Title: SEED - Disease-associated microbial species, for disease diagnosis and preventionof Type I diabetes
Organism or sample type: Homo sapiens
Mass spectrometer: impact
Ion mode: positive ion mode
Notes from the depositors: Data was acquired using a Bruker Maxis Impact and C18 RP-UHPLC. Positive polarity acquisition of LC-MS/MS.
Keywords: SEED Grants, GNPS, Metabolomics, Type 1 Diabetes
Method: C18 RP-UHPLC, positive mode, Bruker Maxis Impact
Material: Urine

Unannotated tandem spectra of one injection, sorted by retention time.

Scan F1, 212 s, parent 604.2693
[415.163,100]
[263.080,66]
[245.070,32]
[416.166,20]
[227.059,10]
[264.083,6]
[433.173,5]
[417.167,4]
[281.090,4]
[246.073,3]

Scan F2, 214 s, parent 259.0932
[107.049,100]
[98.975,36]
[225.044,27]
[116.985,18]
[207.033,17]
[158.997,14]
[177.006,10]
[134.996,8]
[234.949,7]
[133.064,7]

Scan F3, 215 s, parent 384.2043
[384.204,100]
[107.049,22]
[381.697,19]
[258.136,15]
[382.196,13]
[381.193,12]
[89.059,10]
[251.080,10]
[133.086,10]
[365.192,8]

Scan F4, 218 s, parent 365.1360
[363.189,100]
[345.181,46]
[365.141,32]
[233.092,19]
[349.199,18]
[347.189,11]
[346.185,9]
[167.070,8]
[107.048,6]
[247.103,5]

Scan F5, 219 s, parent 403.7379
[251.080,100]
[105.033,98]
[233.074,94]
[215.024,83]
[133.087,80]
[381.198,71]
[89.060,62]
[277.095,60]
[285.065,56]
[197.011,52]

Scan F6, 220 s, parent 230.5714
[215.022,100]
[105.034,79]
[197.012,72]
[179.001,45]
[149.059,29]
[160.991,21]
[95.049,10]
[216.026,9]
[77.039,8]
[163.028,7]

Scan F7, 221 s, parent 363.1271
[107.049,100]
[105.033,68]
[215.023,48]
[265.074,46]
[285.063,41]
[197.011,36]
[289.074,35]
[247.063,35]
[230.070,31]
[267.053,30]

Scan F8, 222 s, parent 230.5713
[215.022,100]
[105.034,92]
[197.012,77]
[179.001,49]
[149.059,32]
[160.991,23]
[95.048,13]
[77.038,10]
[216.026,9]
[163.028,9]

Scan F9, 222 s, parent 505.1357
[285.064,100]
[295.048,89]
[313.059,83]
[267.054,67]
[215.022,53]
[197.012,31]
[179.001,18]
[296.052,15]
[249.043,14]
[286.068,14]

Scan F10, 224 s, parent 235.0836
[233.078,100]
[105.033,52]
[215.023,29]
[197.013,16]
[163.028,13]
[133.100,11]
[105.066,10]
[95.048,8]
[179.003,8]
[168.998,8]

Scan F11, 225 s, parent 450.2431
[450.244,100]
[447.235,25]
[447.737,16]
[448.239,7]
[89.060,7]
[233.076,6]
[133.086,5]
[177.112,5]
[277.096,4]
[231.091,4]

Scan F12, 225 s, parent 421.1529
[247.085,100]
[229.075,48]
[421.155,22]
[419.209,20]
[419.244,16]
[149.060,14]
[405.189,10]
[215.024,10]
[211.065,10]
[217.079,9]

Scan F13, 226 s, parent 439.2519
[233.078,100]
[437.248,70]
[301.096,23]
[231.098,20]
[133.085,16]
[89.059,10]
[247.085,10]
[319.102,8]
[234.082,7]
[436.235,6]

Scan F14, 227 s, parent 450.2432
[450.245,100]
[447.233,31]
[301.096,23]
[447.738,21]
[233.076,18]
[247.086,14]
[133.085,12]
[89.059,11]
[289.099,11]
[448.233,11]

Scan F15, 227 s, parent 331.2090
[331.209,100]
[149.060,27]
[105.034,10]
[247.086,9]
[329.192,7]
[301.096,7]
[229.074,5]
[283.084,5]
[150.063,3]
[241.076,2]

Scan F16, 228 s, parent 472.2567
[472.257,100]
[469.247,27]
[469.751,13]
[233.078,9]
[265.141,8]
[133.086,7]
[261.107,6]
[470.249,6]
[89.059,6]
[277.095,6]

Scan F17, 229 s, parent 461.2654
[233.079,100]
[133.087,53]
[251.162,42]
[261.104,34]
[263.084,30]
[89.061,30]
[339.170,29]
[399.076,26]
[177.112,26]
[275.078,23]

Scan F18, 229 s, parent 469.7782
[467.262,100]
[468.260,36]
[344.173,36]
[275.080,17]
[447.095,16]
[261.110,16]
[345.177,13]
[233.072,12]
[343.166,10]
[89.059,10]

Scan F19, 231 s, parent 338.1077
[336.187,100]
[215.023,49]
[221.077,40]
[197.011,35]
[335.184,33]
[321.216,32]
[338.109,24]
[293.153,22]
[179.003,19]
[258.964,13]

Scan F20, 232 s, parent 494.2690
[494.269,100]
[491.261,15]
[491.767,7]
[492.261,7]
[267.155,5]
[133.085,4]
[233.076,4]
[265.138,4]
[211.145,3]
[311.084,3]

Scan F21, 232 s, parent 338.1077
[336.185,100]
[197.013,36]
[215.023,36]
[335.183,35]
[293.154,27]
[321.217,20]
[179.001,16]
[338.109,15]
[258.961,12]
[293.222,12]

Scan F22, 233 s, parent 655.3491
[655.351,100]
[652.342,28]
[652.843,14]
[653.346,9]
[338.108,9]
[337.105,7]
[311.081,5]
[461.172,4]
[335.181,3]
[351.176,2]

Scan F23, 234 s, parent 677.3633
[677.363,100]
[674.354,26]
[674.855,20]
[351.213,12]
[675.356,10]
[365.134,9]
[337.102,5]
[351.178,5]
[367.207,5]
[335.182,5]

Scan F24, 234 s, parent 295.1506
[295.151,100]
[215.022,57]
[197.013,45]
[179.001,27]
[293.151,20]
[276.198,17]
[160.992,13]
[207.034,10]
[255.043,8]
[225.045,8]

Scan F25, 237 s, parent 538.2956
[538.296,100]
[535.284,24]
[337.104,21]
[277.095,18]
[133.085,11]
[536.292,10]
[259.085,7]
[535.792,6]
[89.059,6]
[177.111,6]

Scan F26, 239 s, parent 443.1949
[277.096,100]
[259.086,66]
[241.075,23]
[233.078,18]
[443.196,12]
[278.099,12]
[260.089,9]
[295.107,7]
[441.239,7]
[441.213,7]

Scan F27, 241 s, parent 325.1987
[323.182,100]
[307.237,70]
[325.199,55]
[289.226,42]
[177.138,23]
[306.207,23]
[261.101,19]
[223.144,14]
[323.234,13]
[308.241,12]

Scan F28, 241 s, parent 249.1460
[249.146,100]
[215.056,13]
[215.022,13]
[150.065,12]
[243.089,11]
[189.046,11]
[141.021,11]
[98.980,10]
[159.029,10]
[201.042,10]

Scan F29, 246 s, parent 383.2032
[381.224,100]
[381.188,47]
[383.203,43]
[123.043,22]
[381.273,13]
[363.212,11]
[261.123,10]
[220.097,8]
[167.069,8]
[363.181,8]

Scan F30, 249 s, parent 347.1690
[126.092,100]
[207.100,77]
[305.171,72]
[241.091,59]
[345.167,54]
[331.190,52]
[254.072,51]
[181.050,47]
[224.058,46]
[83.086,42]

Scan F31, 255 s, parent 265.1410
[265.139,100]
[249.147,87]
[105.033,60]
[215.021,58]
[247.086,45]
[207.186,36]
[221.201,31]
[105.071,31]
[197.013,27]
[249.232,25]

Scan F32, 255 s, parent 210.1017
[105.034,100]
[149.060,46]
[174.985,31]
[106.037,10]
[150.063,10]
[184.970,9]
[95.049,9]
[77.038,7]
[79.053,6]
[109.102,6]

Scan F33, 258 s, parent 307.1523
[290.212,100]
[182.117,47]
[262.217,29]
[307.151,27]
[122.096,23]
[291.213,20]
[247.180,14]
[215.025,13]
[136.076,11]
[123.080,11]

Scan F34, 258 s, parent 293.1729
[277.228,100]
[293.174,26]
[125.060,12]
[209.116,12]
[291.161,12]
[215.023,12]
[278.231,10]
[291.213,10]
[249.232,7]
[197.011,7]

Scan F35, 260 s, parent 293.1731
[277.227,100]
[293.172,16]
[278.230,10]
[249.232,9]
[274.217,8]
[197.013,7]
[125.059,6]
[215.023,6]
[152.131,5]
[291.159,5]

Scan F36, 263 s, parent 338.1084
[336.185,100]
[291.111,82]
[273.100,68]
[335.183,43]
[338.107,38]
[255.092,31]
[165.139,26]
[243.092,22]
[217.076,17]
[197.013,16]

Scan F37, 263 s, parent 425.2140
[425.213,100]
[423.233,31]
[423.202,27]
[209.079,7]
[227.129,6]
[291.111,5]
[123.042,5]
[422.230,5]
[213.147,5]
[249.066,5]

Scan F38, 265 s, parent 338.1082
[336.186,100]
[215.023,46]
[273.099,42]
[338.108,39]
[335.182,39]
[179.002,29]
[197.010,26]
[255.091,21]
[336.262,21]
[319.239,18]

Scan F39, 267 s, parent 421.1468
[421.147,100]
[419.241,33]
[419.207,13]
[335.183,3]
[105.033,2]
[223.094,2]
[261.108,1]
[269.174,1]
[215.022,1]
[305.138,1]

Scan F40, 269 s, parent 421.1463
[421.146,100]
[419.241,28]
[105.034,3]
[335.182,2]
[258.104,2]
[295.086,2]
[261.001,2]
[313.095,2]
[215.023,2]
[261.107,2]

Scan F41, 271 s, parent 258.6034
[215.023,100]
[105.033,93]
[197.012,80]
[179.002,44]
[163.075,23]
[160.992,19]
[216.026,8]
[211.028,8]
[106.037,7]
[198.016,6]

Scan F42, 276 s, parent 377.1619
[258.102,100]
[215.023,66]
[295.086,52]
[197.012,44]
[313.096,27]
[179.002,27]
[105.033,26]
[197.084,22]
[206.089,12]
[209.069,12]

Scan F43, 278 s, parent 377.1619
[258.102,100]
[215.023,69]
[295.085,53]
[197.012,43]
[313.096,27]
[105.033,27]
[179.002,25]
[197.084,20]
[160.991,11]
[206.089,11]

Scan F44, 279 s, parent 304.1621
[215.024,100]
[287.117,66]
[197.012,56]
[269.106,55]
[179.002,37]
[231.090,33]
[105.034,31]
[247.086,21]
[160.991,18]
[191.060,17]

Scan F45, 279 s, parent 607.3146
[387.206,100]
[369.195,39]
[388.208,21]
[607.314,13]
[351.185,10]
[287.117,9]
[370.198,9]
[180.103,8]
[261.110,8]
[366.139,8]

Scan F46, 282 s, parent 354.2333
[354.234,100]
[352.218,69]
[307.237,54]
[289.231,31]
[351.215,22]
[215.024,20]
[247.084,16]
[197.012,16]
[269.105,16]
[335.266,16]

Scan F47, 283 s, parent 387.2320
[385.257,100]
[263.081,94]
[385.220,81]
[245.069,74]
[125.096,72]
[107.086,63]
[247.085,54]
[369.196,51]
[95.085,50]
[79.054,50]

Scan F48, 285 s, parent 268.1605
[268.160,100]
[249.147,51]
[149.060,27]
[207.137,25]
[105.033,23]
[215.023,20]
[237.099,14]
[231.092,12]
[196.169,12]
[93.072,11]

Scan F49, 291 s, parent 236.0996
[227.060,100]
[189.044,67]
[171.034,41]
[105.034,33]
[209.050,33]
[207.055,23]
[153.022,22]
[201.043,17]
[183.034,14]
[149.014,12]

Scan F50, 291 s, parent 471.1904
[471.190,100]
[263.081,94]
[301.096,78]
[245.070,74]
[319.106,31]
[227.060,25]
[261.110,24]
[283.086,15]
[302.099,12]
[264.084,9]

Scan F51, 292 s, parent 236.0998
[227.060,100]
[189.044,67]
[171.033,43]
[209.048,39]
[201.043,25]
[153.023,21]
[105.034,20]
[207.055,19]
[149.012,15]
[183.034,12]

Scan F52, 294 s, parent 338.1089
[336.255,100]
[318.244,78]
[338.110,63]
[336.187,54]
[215.022,33]
[335.184,33]
[290.245,23]
[194.119,18]
[109.101,18]
[105.034,17]

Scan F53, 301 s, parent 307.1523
[149.096,100]
[307.153,50]
[291.244,42]
[305.169,31]
[217.077,18]
[245.070,14]
[235.086,13]
[180.101,12]
[105.032,12]
[150.099,11]

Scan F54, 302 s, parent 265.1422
[249.147,100]
[265.141,72]
[215.024,45]
[144.994,35]
[245.070,33]
[105.034,31]
[217.075,23]
[203.061,22]
[171.034,22]
[227.060,21]

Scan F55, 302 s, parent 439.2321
[436.275,100]
[439.231,77]
[437.260,50]
[437.215,21]
[249.148,16]
[233.077,14]
[153.091,7]
[367.179,7]
[141.067,7]
[247.092,6]

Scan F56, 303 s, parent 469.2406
[469.242,100]
[261.110,90]
[467.256,35]
[467.227,33]
[233.080,24]
[224.093,19]
[466.250,19]
[262.114,11]
[467.350,10]
[180.103,10]

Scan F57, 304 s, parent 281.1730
[210.186,100]
[281.174,25]
[211.189,25]
[95.085,19]
[81.071,16]
[265.143,12]
[105.035,12]
[140.109,12]
[105.069,12]
[215.023,12]

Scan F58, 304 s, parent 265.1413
[265.142,100]
[249.147,71]
[133.067,32]
[197.012,30]
[227.059,29]
[179.004,28]
[119.086,26]
[149.056,25]
[215.025,25]
[245.068,24]

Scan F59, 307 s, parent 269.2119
[267.159,100]
[237.102,21]
[249.146,17]
[219.093,14]
[121.100,13]
[215.023,12]
[107.085,10]
[93.069,8]
[95.085,8]
[81.071,8]

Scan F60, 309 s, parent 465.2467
[465.249,100]
[463.265,60]
[463.234,36]
[180.102,18]
[149.059,17]
[462.254,10]
[261.108,10]
[277.069,9]
[249.110,9]
[462.316,7]

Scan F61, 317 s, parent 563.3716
[563.373,100]
[561.342,25]
[261.109,4]
[323.181,4]
[227.129,4]
[337.107,3]
[560.328,3]
[447.272,2]
[267.157,2]
[251.125,2]

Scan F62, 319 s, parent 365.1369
[365.138,100]
[363.218,38]
[363.179,21]
[245.070,13]
[149.063,13]
[215.021,13]
[263.081,12]
[363.148,12]
[105.033,11]
[163.074,11]

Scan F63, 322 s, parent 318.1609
[180.103,100]
[242.071,47]
[224.061,39]
[206.050,19]
[138.092,10]
[181.106,9]
[240.056,7]
[121.089,7]
[149.060,6]
[120.081,6]

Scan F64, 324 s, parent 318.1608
[180.103,100]
[242.071,48]
[224.061,42]
[206.050,20]
[181.106,10]
[149.061,8]
[138.092,7]
[243.076,7]
[121.090,6]
[240.055,6]

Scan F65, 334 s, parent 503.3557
[503.356,100]
[501.341,11]
[501.286,7]
[261.111,6]
[267.158,1]
[263.161,1]
[233.078,1]
[262.114,1]
[500.303,1]
[263.117,1]

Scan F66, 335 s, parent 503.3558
[503.356,100]
[501.338,10]
[501.286,7]
[261.111,5]
[267.159,1]
[263.164,1]
[417.162,1]
[500.310,1]
[262.116,1]
[233.081,1]

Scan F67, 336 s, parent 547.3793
[547.381,100]
[545.352,14]
[337.106,9]
[387.238,5]
[307.095,4]
[125.096,3]
[189.113,3]
[261.110,3]
[233.078,3]
[544.335,2]

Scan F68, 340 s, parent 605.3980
[401.253,100]
[401.756,62]
[409.253,60]
[410.259,57]
[605.390,57]
[392.249,50]
[355.264,45]
[410.762,33]
[309.259,33]
[447.241,32]

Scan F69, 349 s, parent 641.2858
[641.286,100]
[453.181,81]
[227.129,74]
[471.191,38]
[263.081,37]
[454.184,24]
[245.070,17]
[415.165,14]
[301.098,13]
[228.132,12]

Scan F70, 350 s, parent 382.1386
[382.136,100]
[213.039,59]
[379.332,44]
[245.073,34]
[379.280,33]
[215.024,27]
[259.089,27]
[380.334,26]
[105.034,21]
[380.255,20]

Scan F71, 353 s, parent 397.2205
[397.221,100]
[353.202,60]
[371.210,44]
[369.194,44]
[351.184,33]
[395.240,26]
[335.192,23]
[247.088,18]
[355.181,16]
[395.171,16]

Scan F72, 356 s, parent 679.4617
[679.462,100]
[365.137,52]
[337.106,44]
[677.443,19]
[366.141,13]
[367.211,13]
[365.231,11]
[338.110,10]
[415.283,8]
[363.123,6]

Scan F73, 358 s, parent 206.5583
[197.014,100]
[105.035,77]
[179.003,43]
[160.992,15]
[95.051,14]
[77.039,14]
[117.001,9]
[198.016,8]
[106.036,6]

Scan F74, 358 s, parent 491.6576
[334.098,100]
[149.061,67]
[105.034,43]
[475.109,34]
[371.082,15]
[335.101,14]
[215.024,11]
[389.093,10]
[476.112,10]
[285.066,9]

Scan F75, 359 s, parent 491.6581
[334.098,100]
[149.061,69]
[105.034,45]
[475.109,35]
[371.082,15]
[335.101,14]
[215.024,11]
[476.112,10]
[389.093,10]
[285.066,9]

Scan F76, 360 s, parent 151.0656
[105.036,100]
[95.049,31]
[77.039,27]
[149.061,17]
[106.038,13]

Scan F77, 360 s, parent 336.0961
[105.034,100]
[149.061,89]
[215.024,70]
[197.014,49]
[179.003,26]
[150.064,14]
[160.992,14]
[285.066,9]
[106.038,9]
[267.056,7]

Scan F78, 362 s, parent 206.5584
[105.035,100]
[197.013,88]
[179.003,62]
[160.994,29]
[95.049,19]
[77.039,10]
[106.037,10]
[117.003,8]
[150.984,6]
[199.046,5]

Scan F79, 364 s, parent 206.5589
[105.034,100]
[197.014,92]
[179.003,59]
[160.992,31]
[95.050,16]
[77.039,15]
[116.999,10]
[84.960,8]
[199.047,6]
[198.014,6]

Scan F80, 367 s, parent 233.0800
[227.061,100]
[189.044,74]
[149.015,52]
[171.034,51]
[209.051,48]
[153.024,32]
[207.056,32]
[215.025,28]
[183.034,27]
[131.001,24]

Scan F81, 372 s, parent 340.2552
[338.109,100]
[105.034,53]
[338.240,38]
[215.024,37]
[163.076,36]
[340.256,36]
[121.028,25]
[197.013,24]
[267.057,16]
[149.062,16]

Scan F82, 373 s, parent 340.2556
[338.110,100]
[340.255,56]
[163.077,39]
[105.034,34]
[338.241,29]
[197.014,22]
[215.026,18]
[337.214,13]
[109.101,11]
[267.057,10]

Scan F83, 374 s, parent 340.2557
[338.111,100]
[338.239,42]
[105.034,40]
[163.077,35]
[340.252,14]
[247.084,12]
[107.087,11]
[233.071,8]
[337.108,8]
[153.128,7]

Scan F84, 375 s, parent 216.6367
[215.024,100]
[105.034,75]
[197.014,67]
[179.002,56]
[95.086,28]
[203.062,18]
[186.110,17]
[160.991,15]
[189.043,15]
[171.035,13]

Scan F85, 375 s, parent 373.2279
[149.061,100]
[371.277,59]
[105.035,19]
[311.190,7]
[150.066,7]
[329.200,6]
[247.084,6]
[249.067,6]
[233.071,6]
[371.186,6]

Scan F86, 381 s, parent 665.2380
[351.122,100]
[337.107,77]
[352.125,25]
[338.110,15]
[663.430,6]
[353.128,3]

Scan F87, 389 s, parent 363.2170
[361.236,100]
[363.215,39]
[346.236,9]
[105.072,8]
[107.086,7]
[105.034,7]
[263.088,7]
[235.098,7]
[189.129,6]
[231.059,6]

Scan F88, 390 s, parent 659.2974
[343.227,100]
[337.107,90]
[347.163,37]
[345.182,28]
[344.230,20]
[338.110,16]
[291.097,8]
[657.398,7]
[365.138,7]
[346.185,5]

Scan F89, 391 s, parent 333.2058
[149.061,100]
[333.206,45]
[105.034,25]
[150.064,13]
[215.026,12]
[331.156,11]
[331.209,10]
[179.003,7]
[106.039,7]
[81.069,7]

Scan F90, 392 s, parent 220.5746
[215.025,100]
[197.014,66]
[105.034,65]
[179.003,44]
[160.993,16]
[95.050,12]
[216.029,8]
[77.038,7]
[106.038,4]
[217.027,4]

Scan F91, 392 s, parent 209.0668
[105.035,100]
[197.014,42]
[179.004,31]
[149.062,18]
[160.992,14]
[95.048,11]
[117.002,8]
[77.039,6]
[84.963,5]
[198.020,5]

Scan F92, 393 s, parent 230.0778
[215.025,100]
[105.035,76]
[197.014,73]
[179.003,41]
[160.992,17]
[95.050,10]
[77.039,6]
[117.002,5]
[216.028,4]

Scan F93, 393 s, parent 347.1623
[105.034,100]
[163.077,34]
[164.080,32]
[215.024,28]
[106.037,21]
[197.014,21]
[149.061,13]
[179.003,12]
[247.089,9]
[160.994,9]

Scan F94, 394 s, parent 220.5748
[215.024,100]
[105.035,82]
[197.014,77]
[179.003,38]
[95.050,20]
[160.992,18]
[77.038,12]
[198.018,8]
[106.037,6]
[150.987,6]

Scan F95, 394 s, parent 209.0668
[105.035,100]
[197.013,44]
[179.004,24]
[149.061,20]
[95.049,18]
[77.039,11]
[160.993,11]
[193.041,6]
[106.039,5]
[203.057,4]

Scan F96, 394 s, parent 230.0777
[215.025,100]
[105.035,71]
[197.014,68]
[179.003,36]
[160.992,18]
[95.050,10]
[77.039,9]
[216.026,4]
[198.016,3]

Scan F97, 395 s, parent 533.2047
[503.140,100]
[105.034,91]
[362.131,77]
[163.077,73]
[504.143,36]
[531.362,17]
[215.025,13]
[521.151,12]
[363.133,12]
[399.114,10]

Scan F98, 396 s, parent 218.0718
[215.024,100]
[105.035,79]
[197.014,76]
[179.004,54]
[160.992,31]
[95.050,13]
[77.039,12]
[199.069,8]
[150.983,7]
[117.003,6]

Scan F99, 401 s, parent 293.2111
[215.025,100]
[197.014,62]
[105.034,41]
[179.004,40]
[160.993,16]
[149.064,11]
[245.108,9]
[95.050,7]
[267.025,6]
[267.057,6]

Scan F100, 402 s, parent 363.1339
[105.034,100]
[163.077,42]
[215.025,28]
[197.015,21]
[106.038,13]
[164.080,12]
[179.003,12]
[243.102,7]
[160.992,5]
[95.050,4]
